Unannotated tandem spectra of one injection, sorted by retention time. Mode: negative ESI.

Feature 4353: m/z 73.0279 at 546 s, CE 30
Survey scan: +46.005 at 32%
68.861, int 90.7
70.941, int 100.0
73.028, int 86.0

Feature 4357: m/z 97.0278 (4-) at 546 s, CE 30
50.539, int 5.0
69.033, int 87.4
78.958, int 6.8
80.275, int 4.3
85.998, int 4.8
97.028, int 100.0
156.075, int 4.4
200.102, int 7.3
268.107, int 4.8
304.202, int 4.9
355.710, int 5.8
370.985, int 5.3

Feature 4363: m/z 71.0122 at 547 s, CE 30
61.582, int 13.9
61.600, int 17.0
62.588, int 14.3
71.012, int 100.0

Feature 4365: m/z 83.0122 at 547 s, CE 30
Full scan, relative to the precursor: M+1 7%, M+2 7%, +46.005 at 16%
50.877, int 57.5
51.409, int 63.1
55.018, int 100.0
79.534, int 52.8
83.012, int 96.8

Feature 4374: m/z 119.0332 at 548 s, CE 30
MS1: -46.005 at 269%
60.113, int 96.5
60.508, int 97.7
71.634, int 95.5
88.392, int 100.0
92.303, int 97.3

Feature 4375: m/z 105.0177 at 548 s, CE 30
72.992, int 38.8
75.007, int 38.2
99.891, int 16.8
101.852, int 19.0
105.018, int 100.0

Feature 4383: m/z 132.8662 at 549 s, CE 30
51.507, int 2.1
78.575, int 2.2
81.093, int 2.2
132.866, int 100.0

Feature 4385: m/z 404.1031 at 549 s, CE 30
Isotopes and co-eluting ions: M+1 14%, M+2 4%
61.987, int 100.0

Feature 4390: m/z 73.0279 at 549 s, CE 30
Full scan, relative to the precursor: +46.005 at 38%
73.198, int 100.0

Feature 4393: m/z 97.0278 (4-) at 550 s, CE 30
69.033, int 32.9
78.957, int 84.4
80.054, int 22.4
97.028, int 100.0
232.146, int 17.3
263.818, int 18.5
278.876, int 20.1

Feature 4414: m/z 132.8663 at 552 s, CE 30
54.544, int 1.7
106.180, int 2.1
132.866, int 100.0

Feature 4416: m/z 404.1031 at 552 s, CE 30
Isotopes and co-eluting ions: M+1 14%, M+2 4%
61.987, int 100.0

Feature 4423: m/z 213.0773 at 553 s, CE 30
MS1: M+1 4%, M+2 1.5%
63.961, int 2.4
64.969, int 10.7
79.115, int 1.2
147.100, int 1.9
149.115, int 10.8
197.991, int 1.8
213.077, int 100.0

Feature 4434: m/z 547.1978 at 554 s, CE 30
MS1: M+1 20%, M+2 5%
131.044, int 36.4
161.055, int 40.2
183.068, int 3.1
205.082, int 100.0
242.762, int 3.4
391.109, int 3.1
392.776, int 3.4

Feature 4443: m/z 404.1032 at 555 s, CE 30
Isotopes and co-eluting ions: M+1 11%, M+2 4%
61.987, int 100.0

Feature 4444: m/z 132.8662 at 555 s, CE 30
85.857, int 2.1
121.146, int 2.3
132.866, int 100.0

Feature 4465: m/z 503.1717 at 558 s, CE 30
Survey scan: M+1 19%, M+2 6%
74.023, int 6.3
131.045, int 57.9
161.055, int 100.0

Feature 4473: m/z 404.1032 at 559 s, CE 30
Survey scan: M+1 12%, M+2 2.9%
61.987, int 100.0

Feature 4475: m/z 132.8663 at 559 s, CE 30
62.586, int 2.3
82.350, int 2.1
132.866, int 100.0

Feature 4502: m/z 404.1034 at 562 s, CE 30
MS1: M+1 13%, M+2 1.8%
61.987, int 100.0

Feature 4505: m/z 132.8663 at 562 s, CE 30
59.233, int 2.5
70.057, int 2.7
72.000, int 2.5
81.649, int 2.4
86.185, int 2.7
132.866, int 100.0

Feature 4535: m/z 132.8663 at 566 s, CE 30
58.413, int 2.8
59.503, int 2.7
68.481, int 2.7
72.440, int 2.7
98.456, int 2.8
107.071, int 2.4
132.866, int 100.0

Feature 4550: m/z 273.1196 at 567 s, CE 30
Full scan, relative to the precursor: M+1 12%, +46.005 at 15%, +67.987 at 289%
127.050, int 97.5
140.081, int 9.7
145.060, int 22.2
211.119, int 23.6
273.120, int 100.0

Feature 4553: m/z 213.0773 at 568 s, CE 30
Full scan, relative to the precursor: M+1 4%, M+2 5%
53.934, int 1.2
63.961, int 4.7
64.969, int 14.4
142.003, int 1.2
147.100, int 2.9
149.115, int 11.1
213.077, int 100.0

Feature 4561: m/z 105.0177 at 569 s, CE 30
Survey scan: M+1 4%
72.991, int 56.8
75.007, int 54.7
81.040, int 12.3
96.905, int 13.6
105.017, int 100.0

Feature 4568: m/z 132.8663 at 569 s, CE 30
51.898, int 2.7
57.413, int 2.6
70.749, int 2.7
119.535, int 2.5
132.866, int 100.0

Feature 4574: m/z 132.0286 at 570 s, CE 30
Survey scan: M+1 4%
57.048, int 12.0
88.039, int 100.0
115.003, int 15.5
132.028, int 22.6

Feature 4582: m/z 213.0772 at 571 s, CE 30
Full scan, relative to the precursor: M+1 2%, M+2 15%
63.961, int 3.0
64.969, int 11.2
73.006, int 1.4
141.000, int 1.5
142.004, int 2.0
147.099, int 5.0
149.115, int 11.7
213.077, int 100.0

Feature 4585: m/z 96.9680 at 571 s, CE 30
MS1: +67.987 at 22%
78.957, int 100.0
96.968, int 12.8

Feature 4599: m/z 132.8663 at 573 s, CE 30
54.928, int 2.8
109.844, int 2.7
110.019, int 2.8
132.866, int 100.0

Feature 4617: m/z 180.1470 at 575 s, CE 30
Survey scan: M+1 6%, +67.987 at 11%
138.125, int 100.0
163.120, int 4.3
180.147, int 12.2

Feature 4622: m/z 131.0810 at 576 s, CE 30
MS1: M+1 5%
66.906, int 3.8
77.284, int 3.9
80.159, int 4.1
87.424, int 4.0
91.966, int 3.9
131.081, int 100.0

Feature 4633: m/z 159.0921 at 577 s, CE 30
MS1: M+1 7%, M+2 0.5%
69.041, int 1.2
73.014, int 2.9
74.020, int 2.1
83.056, int 1.3
84.063, int 1.7
95.057, int 3.0
96.063, int 12.0
97.069, int 11.0
112.058, int 1.4
112.080, int 3.3
113.065, int 1.6
115.102, int 11.0
139.047, int 2.1
139.069, int 1.8
140.053, int 13.3
140.075, int 3.2
141.059, int 10.5
159.092, int 100.0

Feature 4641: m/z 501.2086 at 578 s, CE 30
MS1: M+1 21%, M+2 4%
159.092, int 100.0

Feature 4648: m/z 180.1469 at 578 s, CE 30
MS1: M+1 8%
138.125, int 100.0
163.120, int 5.2
180.147, int 11.4

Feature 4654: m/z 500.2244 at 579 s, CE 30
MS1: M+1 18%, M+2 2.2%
158.086, int 4.6
159.092, int 100.0

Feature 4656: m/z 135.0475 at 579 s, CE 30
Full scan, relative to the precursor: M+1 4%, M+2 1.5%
73.025, int 9.3
91.058, int 100.0
116.009, int 6.9
117.015, int 18.6
135.047, int 33.0

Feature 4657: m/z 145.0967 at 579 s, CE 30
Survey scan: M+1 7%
71.886, int 4.0
88.414, int 5.4
89.153, int 5.0
145.096, int 100.0

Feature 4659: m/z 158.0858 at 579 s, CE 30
73.014, int 2.6
83.057, int 1.7
95.057, int 12.0
96.063, int 13.9
97.069, int 2.5
99.924, int 2.4
111.074, int 2.6
112.059, int 1.4
114.096, int 9.2
139.047, int 12.8
139.068, int 1.5
140.053, int 13.6
141.059, int 1.6
158.086, int 100.0

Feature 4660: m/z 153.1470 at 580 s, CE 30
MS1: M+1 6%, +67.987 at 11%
93.044, int 4.5
108.055, int 1.0
137.035, int 3.7
153.147, int 100.0

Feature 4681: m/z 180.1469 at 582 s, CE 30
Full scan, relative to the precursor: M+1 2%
138.125, int 100.0
180.147, int 12.4

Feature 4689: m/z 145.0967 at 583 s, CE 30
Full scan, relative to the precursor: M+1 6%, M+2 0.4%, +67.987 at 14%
51.764, int 2.7
52.678, int 2.4
145.097, int 100.0

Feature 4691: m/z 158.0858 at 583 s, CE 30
67.977, int 2.1
73.014, int 2.2
94.051, int 2.5
95.057, int 13.9
96.063, int 15.2
99.925, int 3.0
114.096, int 11.5
139.047, int 10.6
140.053, int 9.4
158.086, int 100.0

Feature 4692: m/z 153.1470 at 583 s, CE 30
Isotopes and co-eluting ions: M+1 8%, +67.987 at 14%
93.044, int 8.4
110.071, int 2.3
137.034, int 3.6
153.147, int 100.0

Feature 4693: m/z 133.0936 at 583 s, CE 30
57.246, int 5.8
59.173, int 5.4
133.093, int 100.0

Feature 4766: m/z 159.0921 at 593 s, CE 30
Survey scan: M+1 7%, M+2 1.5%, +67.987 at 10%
96.063, int 14.1
97.069, int 6.7
102.987, int 3.4
115.102, int 3.9
130.982, int 12.4
140.053, int 13.2
141.059, int 3.8
159.092, int 100.0

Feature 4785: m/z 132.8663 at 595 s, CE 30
52.039, int 2.4
61.650, int 2.1
129.515, int 2.2
132.866, int 100.0

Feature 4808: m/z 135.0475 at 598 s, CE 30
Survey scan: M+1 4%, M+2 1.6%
51.068, int 4.2
75.007, int 16.6
91.058, int 100.0
117.015, int 7.2
135.047, int 31.7

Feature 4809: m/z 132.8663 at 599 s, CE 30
56.921, int 2.3
67.592, int 3.0
82.778, int 2.9
118.486, int 2.9
132.866, int 100.0

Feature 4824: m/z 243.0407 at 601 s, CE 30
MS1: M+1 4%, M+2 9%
64.951, int 6.5
75.012, int 53.5
76.018, int 4.7
88.036, int 25.5
120.007, int 3.5
122.023, int 100.0
123.030, int 43.8
146.960, int 14.1
153.996, int 39.2
174.955, int 27.2
208.897, int 3.8
238.166, int 3.4
243.040, int 6.8

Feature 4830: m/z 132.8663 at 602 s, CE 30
69.179, int 2.1
84.686, int 2.3
111.999, int 2.5
132.866, int 100.0

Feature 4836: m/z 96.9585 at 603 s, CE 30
78.957, int 7.8
79.956, int 5.8
96.958, int 100.0

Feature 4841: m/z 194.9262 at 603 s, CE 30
96.958, int 100.0

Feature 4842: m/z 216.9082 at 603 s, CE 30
96.958, int 100.0
216.908, int 3.5

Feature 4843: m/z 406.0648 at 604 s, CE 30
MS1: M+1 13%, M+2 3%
96.958, int 100.0

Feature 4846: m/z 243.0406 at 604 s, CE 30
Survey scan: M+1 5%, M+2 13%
75.012, int 68.6
88.036, int 12.8
122.023, int 100.0
123.030, int 57.8
144.839, int 11.5
153.996, int 23.6
202.016, int 17.7

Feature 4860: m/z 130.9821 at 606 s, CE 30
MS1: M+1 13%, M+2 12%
57.910, int 79.4
125.854, int 100.0
127.169, int 84.7

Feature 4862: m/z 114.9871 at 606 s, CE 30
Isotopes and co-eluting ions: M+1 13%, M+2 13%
86.992, int 3.2
102.987, int 100.0

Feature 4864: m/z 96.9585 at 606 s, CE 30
78.957, int 5.3
79.956, int 6.5
96.958, int 100.0

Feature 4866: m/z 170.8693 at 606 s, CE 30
63.032, int 5.3
126.879, int 100.0

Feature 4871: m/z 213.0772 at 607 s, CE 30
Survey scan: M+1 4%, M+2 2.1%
63.961, int 2.7
64.969, int 10.7
65.018, int 1.5
93.053, int 2.0
137.045, int 1.3
142.003, int 1.4
147.100, int 2.9
149.115, int 10.1
213.077, int 100.0

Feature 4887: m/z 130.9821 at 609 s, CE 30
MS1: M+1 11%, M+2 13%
54.270, int 100.0

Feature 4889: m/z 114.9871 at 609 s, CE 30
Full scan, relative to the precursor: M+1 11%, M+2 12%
102.987, int 100.0

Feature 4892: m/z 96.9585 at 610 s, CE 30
62.979, int 0.9
66.098, int 1.0
78.958, int 16.3
79.956, int 5.1
96.958, int 100.0

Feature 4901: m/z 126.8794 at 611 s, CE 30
54.224, int 5.0
65.922, int 5.2
70.407, int 5.0
76.929, int 6.0
92.665, int 5.3
95.627, int 5.5
96.484, int 5.3
126.879, int 100.0

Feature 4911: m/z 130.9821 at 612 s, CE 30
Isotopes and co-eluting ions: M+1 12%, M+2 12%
55.223, int 98.2
57.197, int 92.4
63.178, int 90.2
80.019, int 100.0

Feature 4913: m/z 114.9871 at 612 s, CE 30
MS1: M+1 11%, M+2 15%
102.987, int 100.0

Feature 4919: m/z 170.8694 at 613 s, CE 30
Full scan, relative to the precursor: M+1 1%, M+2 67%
126.879, int 100.0

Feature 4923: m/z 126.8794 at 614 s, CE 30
50.450, int 3.9
93.386, int 3.6
117.437, int 4.7
126.879, int 100.0

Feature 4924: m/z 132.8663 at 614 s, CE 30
68.296, int 2.2
68.814, int 2.2
86.069, int 2.8
90.233, int 2.3
132.866, int 100.0

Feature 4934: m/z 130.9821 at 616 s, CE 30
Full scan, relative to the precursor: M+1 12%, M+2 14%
50.675, int 58.3
52.362, int 65.0
53.943, int 57.7
66.393, int 66.8
87.241, int 55.2
104.174, int 54.6
118.965, int 100.0
124.714, int 51.1

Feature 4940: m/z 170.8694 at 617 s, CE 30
126.880, int 100.0

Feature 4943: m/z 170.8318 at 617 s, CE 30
126.879, int 100.0
170.832, int 56.2

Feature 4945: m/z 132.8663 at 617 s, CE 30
66.425, int 2.2
67.184, int 2.3
78.386, int 2.2
78.907, int 2.2
132.866, int 100.0

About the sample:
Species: Homo sapiens
Acquired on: Thermo Q Exactive Plus Orbitrap
Method: HILIC, negative mode
Time: time point 18
Material: jejunum lumen supernatant
This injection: factor: Time point 18
Data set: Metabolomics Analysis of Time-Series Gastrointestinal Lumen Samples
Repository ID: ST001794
